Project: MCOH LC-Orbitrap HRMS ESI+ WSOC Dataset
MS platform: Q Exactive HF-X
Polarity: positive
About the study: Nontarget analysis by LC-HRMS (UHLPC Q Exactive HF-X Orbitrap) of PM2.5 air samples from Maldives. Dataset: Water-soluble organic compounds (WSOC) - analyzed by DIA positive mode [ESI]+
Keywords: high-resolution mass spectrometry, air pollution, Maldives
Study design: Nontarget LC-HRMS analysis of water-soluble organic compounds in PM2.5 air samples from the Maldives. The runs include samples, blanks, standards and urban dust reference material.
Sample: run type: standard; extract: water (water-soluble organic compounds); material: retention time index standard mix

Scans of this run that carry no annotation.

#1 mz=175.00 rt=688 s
50-100%: m/z 62.929,118.086,138.993
15-50%: m/z 55.054,58.065,59.061,63.929,64.927,65.039,65.926,67.054,67.924,79.059,81.077,83.093,91.059,95.053,107.087,135.044,136.112,140.991
4-15%: m/z 51.023,73.076,93.074,95.090,97.961,105.071,121.966

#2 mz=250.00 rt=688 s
50-100%: m/z 127.015
15-50%: m/z 59.061,65.039,91.059,93.074,207.149
4-15%: m/z 53.039,55.055,58.065,62.929,63.929,65.926,67.924,77.041,78.999,79.059,81.077,95.053,95.090,98.987,105.046,106.066,115.054,121.065,139.968,148.112,157.979,165.055

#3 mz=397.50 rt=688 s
50-100%: m/z 59.061
15-50%: m/z 114.091
4-15%: m/z 55.055,69.070,71.086,79.059,89.066,91.059,96.085,133.086,149.023,322.249,340.259
0-4%: m/z 57.070,60.064,62.929,67.054,81.077,85.108,87.050,97.068,99.047,101.062,104.993,105.071,113.107,119.049,128.953

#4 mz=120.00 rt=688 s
50-100%: m/z 58.065,59.073,60.045,118.086
15-50%: m/z 59.061,62.929,91.059,95.065,98.987,100.079
4-15%: m/z 53.039,55.054,58.029,63.000,63.929,64.927,65.039,67.054,68.050,69.034,69.070,78.999,79.059,81.077,95.053,96.049,105.071,114.091

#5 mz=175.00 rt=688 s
50-100%: m/z 62.929,118.086,138.993
15-50%: m/z 55.055,58.065,59.061,63.929,64.927,65.039,65.926,67.054,67.924,79.059,81.077,83.093,91.059,95.053,107.087,135.044,136.112,140.991
4-15%: m/z 51.023,53.039,93.074,95.090,97.961,100.115,105.071

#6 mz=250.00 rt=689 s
50-100%: m/z 127.015
15-50%: m/z 59.061,91.059,93.074,207.149
4-15%: m/z 51.023,53.039,58.065,62.929,63.929,65.039,65.926,67.054,67.924,77.041,79.059,81.077,82.952,95.053,98.987,105.046,106.066,115.054,121.065,139.968,148.112,157.979,165.055

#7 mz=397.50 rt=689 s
50-100%: m/z 59.061
15-50%: m/z 114.091
4-15%: m/z 55.055,69.070,71.086,79.059,89.066,91.059,96.085,133.086,149.023,322.249,340.259
0-4%: m/z 57.070,60.064,62.929,67.054,81.077,85.108,87.050,97.068,99.047,101.062,104.994,105.071,113.107,119.049,128.953

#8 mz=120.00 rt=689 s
50-100%: m/z 58.065,59.073,60.045,118.086
15-50%: m/z 55.055,59.061,91.059,95.065,98.987,100.079
4-15%: m/z 53.039,58.029,62.929,63.000,63.929,65.039,67.054,68.050,69.034,69.070,78.999,79.059,81.077,95.053,96.049,105.071,113.107,114.091

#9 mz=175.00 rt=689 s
50-100%: m/z 62.929,118.086,138.993
15-50%: m/z 55.055,58.065,59.061,63.929,64.927,65.039,65.926,67.054,67.924,81.077,83.093,91.059,95.053,107.087,135.044,136.112,140.991
4-15%: m/z 73.076,79.059,93.074,95.090,97.961,100.115,105.071,121.966

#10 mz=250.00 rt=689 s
50-100%: m/z 127.015
15-50%: m/z 59.061,65.039,91.059,93.074
4-15%: m/z 51.023,53.039,55.055,63.929,65.926,67.924,77.041,79.059,81.077,82.952,95.053,95.090,98.988,105.046,106.066,115.054,121.065,128.062,139.968,148.112,157.979,165.055,207.149

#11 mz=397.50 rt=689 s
50-100%: m/z 59.061
15-50%: m/z 114.091
4-15%: m/z 55.055,69.070,79.059,89.066,91.059,96.085,133.086,149.023,322.249,340.259
0-4%: m/z 57.070,62.929,67.054,71.086,81.077,85.108,87.050,97.068,101.062,104.993,105.071,113.107,119.049,128.953,209.165

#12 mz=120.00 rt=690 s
50-100%: m/z 58.065,59.073,60.045,118.086
15-50%: m/z 59.061,91.059,95.065,98.987,100.079
4-15%: m/z 53.039,55.054,58.029,62.929,63.000,63.929,64.927,65.039,67.054,68.050,69.070,78.999,79.059,81.077,95.053,96.049,105.071,113.107,114.091
